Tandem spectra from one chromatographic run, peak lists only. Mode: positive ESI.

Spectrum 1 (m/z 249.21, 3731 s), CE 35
strong (>30%): 172.887
medium (5-30%): 114.840 117.030 174.822 221.061 231.168
weak (<5%): 101.007 191.142 213.046 232.075

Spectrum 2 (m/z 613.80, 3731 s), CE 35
strong (>30%): 407.728

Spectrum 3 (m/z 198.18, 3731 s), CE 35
strong (>30%): 68.977 72.062 82.909 95.129 97.057 107.077 162.922
medium (5-30%): 126.103 156.914

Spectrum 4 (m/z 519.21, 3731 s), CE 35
strong (>30%): 386.988 429.099 482.902 501.297 502.161

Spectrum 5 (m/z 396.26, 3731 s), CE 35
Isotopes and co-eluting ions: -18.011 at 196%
strong (>30%): 189.837 336.207 350.047 378.247
medium (5-30%): 195.206 351.366 361.435

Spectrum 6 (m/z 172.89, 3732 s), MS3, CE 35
strong (>30%): 117.027

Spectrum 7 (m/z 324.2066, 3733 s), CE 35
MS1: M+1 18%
strong (>30%): 268.225
weak (<5%): 212.168

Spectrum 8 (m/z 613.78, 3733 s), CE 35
strong (>30%): 175.989 496.961

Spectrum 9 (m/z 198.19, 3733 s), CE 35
strong (>30%): 82.935 96.948
medium (5-30%): 68.881 79.026 84.921 93.004 99.977 114.128 134.905 181.084

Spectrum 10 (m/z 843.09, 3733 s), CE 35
strong (>30%): 710.659 809.332
medium (5-30%): 255.005 407.234 548.233 585.538 636.460

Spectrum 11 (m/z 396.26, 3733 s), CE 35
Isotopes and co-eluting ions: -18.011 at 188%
strong (>30%): 269.203 355.275 359.813 378.086 379.283
medium (5-30%): 135.089 373.039

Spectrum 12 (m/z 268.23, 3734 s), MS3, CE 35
strong (>30%): 212.168
medium (5-30%): 252.032
weak (<5%): 182.899

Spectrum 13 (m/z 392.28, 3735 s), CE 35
strong (>30%): 149.085 215.271 374.971
medium (5-30%): 168.011 197.115 228.888 351.211 373.863

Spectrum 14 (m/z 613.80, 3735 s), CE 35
strong (>30%): 496.304 591.819
medium (5-30%): 479.466

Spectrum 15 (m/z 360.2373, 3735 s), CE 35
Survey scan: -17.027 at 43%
strong (>30%): 325.180 342.364
medium (5-30%): 182.969 196.786 208.918 211.172 270.335 319.264 343.131 351.418

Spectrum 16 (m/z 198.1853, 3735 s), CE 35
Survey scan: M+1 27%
strong (>30%): 69.078 71.932 80.915 94.923 110.977 120.984 125.163 142.070 156.014 180.074

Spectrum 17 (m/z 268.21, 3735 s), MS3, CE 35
strong (>30%): 212.111
medium (5-30%): 252.193

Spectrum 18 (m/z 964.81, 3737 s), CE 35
strong (>30%): 549.536 897.741 947.146 957.308

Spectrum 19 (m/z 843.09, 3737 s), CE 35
strong (>30%): 282.422 541.322
medium (5-30%): 427.280

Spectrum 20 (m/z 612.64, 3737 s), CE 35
strong (>30%): 500.243 600.615
medium (5-30%): 305.338

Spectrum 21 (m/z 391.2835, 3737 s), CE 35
strong (>30%): 148.950 149.968 280.171 343.424 357.099 364.973 374.109 375.400
medium (5-30%): 166.854 265.995

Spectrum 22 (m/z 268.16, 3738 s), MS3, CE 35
strong (>30%): 212.059
weak (<5%): 252.212

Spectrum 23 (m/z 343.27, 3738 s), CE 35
strong (>30%): 325.321
weak (<5%): 205.070 307.102 333.934

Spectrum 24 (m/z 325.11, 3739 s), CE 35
strong (>30%): 268.144 269.255
medium (5-30%): 212.128 288.896 307.189
weak (<5%): 271.079

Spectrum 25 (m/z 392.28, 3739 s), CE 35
strong (>30%): 148.936 149.944 279.780 309.277 338.161 343.091 351.102 360.941 374.197 375.285

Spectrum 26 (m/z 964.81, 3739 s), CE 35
strong (>30%): 868.837
medium (5-30%): 334.789

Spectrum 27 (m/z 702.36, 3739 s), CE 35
strong (>30%): 363.016 624.989 666.540 667.301
medium (5-30%): 427.154 664.257 684.334

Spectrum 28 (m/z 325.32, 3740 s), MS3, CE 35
strong (>30%): 299.156 307.187
medium (5-30%): 153.015 183.121 184.888 210.879 213.005 247.355 283.634
weak (<5%): 169.001

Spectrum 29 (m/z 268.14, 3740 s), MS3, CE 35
strong (>30%): 212.045
medium (5-30%): 252.193

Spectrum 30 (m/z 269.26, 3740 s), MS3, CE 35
strong (>30%): 213.069
medium (5-30%): 212.127 253.318

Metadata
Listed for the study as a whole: food metagenome, blank sample
Instrument: LTQ-FT (Thermo Fisher Scientific)
Sample: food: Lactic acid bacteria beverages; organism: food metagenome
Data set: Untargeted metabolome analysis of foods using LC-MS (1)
